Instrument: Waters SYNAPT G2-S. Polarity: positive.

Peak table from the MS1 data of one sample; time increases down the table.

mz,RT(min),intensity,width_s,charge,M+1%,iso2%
521.969,13.21,3.2e3,22,3,72,-
724.954,13.21,3.1e3,17,2,71,-
507.296,13.21,3.1e3,17,-,-,-
625.359,13.21,3.0e3,29,-,-,-
658.915,13.21,3.0e3,24,2,77,-
527.292,13.21,2.8e3,17,3,88,-
541.273,13.21,2.6e3,12,-,-,-
144.983,13.21,2.4e3,242,-,-,-
797.932,13.21,2.1e3,22,-,-,-
816.889,13.21,2.1e3,12,-,-,-
581.271,13.21,2.0e3,17,-,-,-
746.965,13.21,1.9e3,25,-,-,-
710.928,13.21,1.8e3,12,-,-,-
666.902,13.21,1.4e3,25,-,-,-
375.214,13.21,1.3e3,239,-,-,-
634.648,13.21,1.2e3,29,3,133,-
234.894,13.21,1.1e3,33,-,-,-
123.941,13.21,9.9e2,37,-,-,-
595.349,13.27,3.5e3,29,1,35,-
636.902,13.27,2.5e3,13,2,68,-
232.897,13.27,2.4e3,70,-,-,-
617.869,13.27,2.3e3,13,-,-,-
368.871,13.27,2.1e3,17,-,-,-
216.923,13.27,1.8e3,29,-,-,-
248.871,13.27,1.8e3,20,-,-,-
105.955,13.27,1.5e3,251,-,-,-
688.914,13.27,1.1e3,25,-,-,-
384.845,13.27,1.1e3,29,-,-,-
190.913,13.27,8.7e2,37,-,-,-
452.832,13.27,6.2e2,85,-,-,-
247.167,13.35,2.7e3,29,-,-,-
189.114,13.35,1.6e3,20,-,-,-
371.162,13.35,1.5e3,29,-,-,-
108.962,13.47,2.7e3,16,-,-,-
122.965,13.47,2.0e3,16,-,-,-
184.885,13.47,1.4e3,16,-,-,-
133.064,13.47,1.3e3,20,-,-,-
127.956,13.47,7.5e2,12,-,-,-
113.941,13.47,6.1e2,44,-,-,-
197.917,13.55,1.1e3,20,-,-,-
241.884,13.55,1.0e3,16,-,-,-
156.890,13.55,9.8e2,28,-,-,-
185.886,13.55,5.5e2,16,-,-,-
220.112,13.55,5.0e2,52,-,-,-
230.890,13.60,1.5e3,36,-,-,-
104.010,13.60,2.3e2,36,-,-,-
111.969,13.68,1.3e3,44,-,-,-
290.856,13.68,5.0e2,24,-,-,-
154.991,13.68,3.0e2,49,-,-,-
231.961,13.68,2.1e2,28,-,-,-
116.975,13.74,7.1e2,36,-,-,-
159.968,13.74,3.2e2,28,-,-,-
237.866,13.74,2.6e2,28,-,-,-
173.872,13.74,2.1e2,23,-,-,-
196.886,13.74,2.0e2,44,-,-,-
124.957,13.82,1.2e3,67,-,-,-
135.993,13.82,1.1e3,41,-,-,-
213.889,13.82,7.3e2,36,-,-,-
149.956,13.82,6.8e2,23,-,-,-
196.410,13.82,6.3e2,33,-,-,-
219.929,13.82,6.3e2,67,-,-,-
242.881,13.82,5.7e2,12,-,-,-
342.183,13.82,5.1e2,36,-,-,-
370.216,13.82,3.7e2,52,-,-,-
288.922,13.82,3.6e2,24,-,-,-
186.957,13.82,3.3e2,31,-,-,-
347.817,13.82,2.9e2,41,-,-,-
104.960,13.82,2.0e2,31,-,-,-
131.951,13.87,2.0e3,44,-,-,-
275.889,13.87,1.4e3,39,-,-,-
223.908,13.87,1.4e3,60,-,-,-
411.756,13.87,1.2e3,36,-,-,-
234.863,13.87,1.0e3,51,-,-,-
102.014,13.87,6.9e2,33,-,-,-
217.860,13.87,6.9e2,28,-,-,-
145.930,13.87,6.9e2,44,-,-,-
114.964,13.87,6.7e2,36,-,-,-
136.463,13.87,5.8e2,20,-,-,-
193.950,13.87,5.6e2,47,-,-,-
258.885,13.87,5.5e2,36,-,-,-
408.854,13.87,5.2e2,28,-,-,-
216.934,13.87,4.7e2,20,-,-,-
162.938,13.87,4.5e2,32,-,-,-
139.964,13.87,4.4e2,44,-,-,-
295.836,13.87,4.4e2,64,-,-,-
127.975,13.87,4.2e2,47,-,-,-
369.192,13.87,4.0e2,32,-,-,-
260.862,13.87,3.8e2,31,-,-,-
187.406,13.87,3.7e2,23,-,-,-
151.945,13.87,3.6e2,28,-,-,-
149.927,13.87,3.6e2,28,-,-,-
131.974,13.87,3.1e2,20,-,-,-
135.946,13.87,2.6e2,60,-,-,-
177.968,13.87,2.3e2,36,-,-,-
142.967,13.93,3.2e3,52,-,-,-
172.978,13.93,2.0e3,36,1,18,-
262.858,13.93,1.9e3,31,-,-,-
287.921,13.93,9.1e2,20,-,-,-
192.931,13.93,6.9e2,28,-,-,-
172.863,13.93,5.3e2,43,-,-,-
131.969,13.93,5.1e2,23,-,-,-
240.393,13.93,4.8e2,24,-,-,-
165.922,13.93,4.6e2,28,-,-,-
190.954,13.93,4.5e2,15,-,-,-
110.962,13.93,4.2e2,59,-,-,-
263.871,13.93,3.9e2,35,-,-,-
310.937,13.93,3.8e2,39,-,-,-
226.394,13.93,3.7e2,24,-,-,-
219.936,13.93,3.6e2,52,-,-,-
248.899,13.93,3.5e2,44,-,-,-
293.854,13.93,3.4e2,39,-,-,-
291.866,13.93,3.3e2,51,-,-,-
305.866,13.93,3.1e2,31,-,-,-
278.340,13.93,3.0e2,36,-,-,-
174.878,13.93,2.5e2,23,-,-,-
169.916,13.93,2.4e2,28,-,-,-
127.458,13.93,2.1e2,23,-,-,-
225.907,13.93,2.0e2,31,-,-,-
250.840,13.93,1.9e2,51,-,-,-
217.895,13.93,1.9e2,43,-,-,-
101.941,14.01,1.2e3,56,-,-,-
188.939,14.01,1.2e3,41,-,-,-
192.928,14.01,5.9e2,43,-,-,-
210.940,14.01,5.8e2,43,-,-,-
133.912,14.01,5.4e2,51,-,-,-
185.893,14.01,3.9e2,59,-,-,-
445.804,14.01,3.9e2,31,-,-,-
309.863,14.01,3.6e2,39,-,-,-
263.876,14.01,3.4e2,39,-,-,-
233.876,14.01,3.2e2,23,-,-,-
325.831,14.01,2.7e2,28,-,-,-
248.959,14.01,2.5e2,35,-,-,-
228.892,14.01,2.3e2,47,-,-,-
335.856,14.01,2.1e2,60,-,-,-
224.949,14.01,2.0e2,36,-,-,-
140.973,14.01,2.0e2,39,-,-,-
311.936,14.01,1.8e2,55,-,-,-
303.885,14.07,7.4e2,47,-,-,-
383.212,14.07,7.4e2,52,-,-,-
138.986,14.07,5.4e2,24,-,-,-
414.272,14.07,4.9e2,39,-,-,-
252.900,14.07,4.3e2,39,-,-,-
289.336,14.07,3.7e2,24,-,-,-
325.871,14.07,3.4e2,56,-,-,-
193.936,14.07,3.4e2,36,-,-,-
412.759,14.07,3.3e2,32,-,-,-
334.858,14.07,3.1e2,24,-,-,-
112.977,14.07,2.7e2,64,-,-,-
204.948,14.07,2.7e2,36,-,-,-
221.912,14.07,2.1e2,24,-,-,-
308.859,14.07,1.8e2,31,-,-,-
232.869,14.07,1.6e2,24,-,-,-
107.951,14.07,1.6e2,43,-,-,-
348.886,14.15,6.1e2,52,-,-,-
116.976,14.15,4.6e2,36,-,-,-
251.908,14.15,3.8e2,39,-,-,-
128.974,14.15,3.2e2,31,-,-,-
194.949,14.15,2.9e2,36,-,-,-
229.887,14.15,2.4e2,43,-,-,-
247.882,14.20,5.5e2,28,-,-,-
261.907,14.20,4.1e2,68,-,-,-
248.906,14.20,3.5e2,52,-,-,-
223.960,14.20,3.2e2,47,-,-,-
369.833,14.20,2.5e2,36,-,-,-
226.952,14.20,2.4e2,28,-,-,-
396.788,14.28,3.7e2,32,-,-,-
189.945,14.28,3.6e2,64,-,-,-
252.873,14.28,2.8e2,28,-,-,-
226.896,14.28,2.5e2,47,-,-,-
331.845,14.28,2.4e2,28,-,-,-
169.906,14.34,4.5e2,31,-,-,-
192.934,14.34,3.4e2,20,-,-,-
220.925,14.34,2.2e2,44,-,-,-
288.911,14.34,1.8e2,51,-,-,-
130.944,14.34,1.7e2,23,-,-,-
397.230,14.34,1.7e2,23,-,-,-
326.863,14.34,1.5e2,59,-,-,-
342.187,14.39,6.7e2,75,-,-,-
408.788,14.39,2.8e2,60,-,-,-
201.928,14.39,2.4e2,56,-,-,-
261.923,14.39,1.9e2,49,-,-,-
227.940,14.47,3.3e2,56,-,-,-
195.930,14.47,2.9e2,28,-,-,-
231.890,14.47,2.7e2,52,-,-,-
389.813,14.47,2.3e2,60,-,-,-
417.809,14.47,1.6e2,31,-,-,-
308.872,14.53,1.8e2,28,-,-,-
169.933,14.61,6.9e2,64,-,-,-
334.822,14.66,3.0e2,44,-,-,-
177.961,14.66,2.6e2,28,-,-,-
